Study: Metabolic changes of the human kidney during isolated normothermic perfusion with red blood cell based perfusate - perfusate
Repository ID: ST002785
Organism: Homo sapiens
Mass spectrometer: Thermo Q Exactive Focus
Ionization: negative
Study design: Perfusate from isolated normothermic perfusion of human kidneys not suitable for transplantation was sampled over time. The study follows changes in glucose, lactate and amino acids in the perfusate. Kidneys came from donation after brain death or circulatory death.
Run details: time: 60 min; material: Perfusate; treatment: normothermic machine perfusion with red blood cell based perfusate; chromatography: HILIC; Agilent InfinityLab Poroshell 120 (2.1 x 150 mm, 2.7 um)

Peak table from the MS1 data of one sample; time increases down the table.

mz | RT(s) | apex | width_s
158.989 | 581 | 4.0e4 | 51
157.976 | 582 | 4.6e4 | 77
119.000 | 582 | 4.3e4 | 12
119.069 | 584 | 3.9e4 | 15
101.981 | 584 | 4.8e4 | 32
143.991 | 584 | 4.4e4 | 36
119.947 | 584 | 3.3e4 | 45
180.078 | 585 | 3.2e4 | 54
135.030 | 586 | 2.3e5 | 9
220.971 | 586 | 7.0e4 | 85
213.013 | 587 | 5.5e4 | 28
173.957 | 587 | 4.3e4 | 91
140.971 | 587 | 3.3e4 | 12
346.993 | 588 | 2.0e5 | 15
105.019 | 588 | 2.7e5 | 20
332.047 | 588 | 3.7e4 | 63
224.096 | 590 | 6.6e4 | 119
154.947 | 590 | 5.0e4 | 90
147.049 | 591 | 1.3e5 | 74
119.070 | 591 | 4.3e4 | 22
232.979 | 593 | 8.2e4 | 88
144.975 | 593 | 3.6e4 | 36
143.021 | 594 | 1.2e5 | 91
223.020 | 595 | 1.6e5 | 34
119.070 | 595 | 3.6e4 | 4
189.997 | 596 | 4.8e4 | 23
450.085 | 596 | 5.4e4 | 46
220.007 | 597 | 4.2e4 | 24
98.967 | 598 | 6.3e4 | 134
120.012 | 598 | 5.9e4 | 29
119.069 | 598 | 4.8e4 | 21
149.045 | 599 | 1.6e5 | 18
145.098 | 599 | 1.3e5 | 147
235.973 | 600 | 2.5e5 | 65
181.009 | 600 | 1.0e5 | 67
204.970 | 600 | 3.2e4 | 27
428.103 | 602 | 1.4e5 | 94
140.986 | 602 | 5.8e4 | 10
187.072 | 603 | 1.4e5 | 43
172.061 | 603 | 3.2e4 | 70
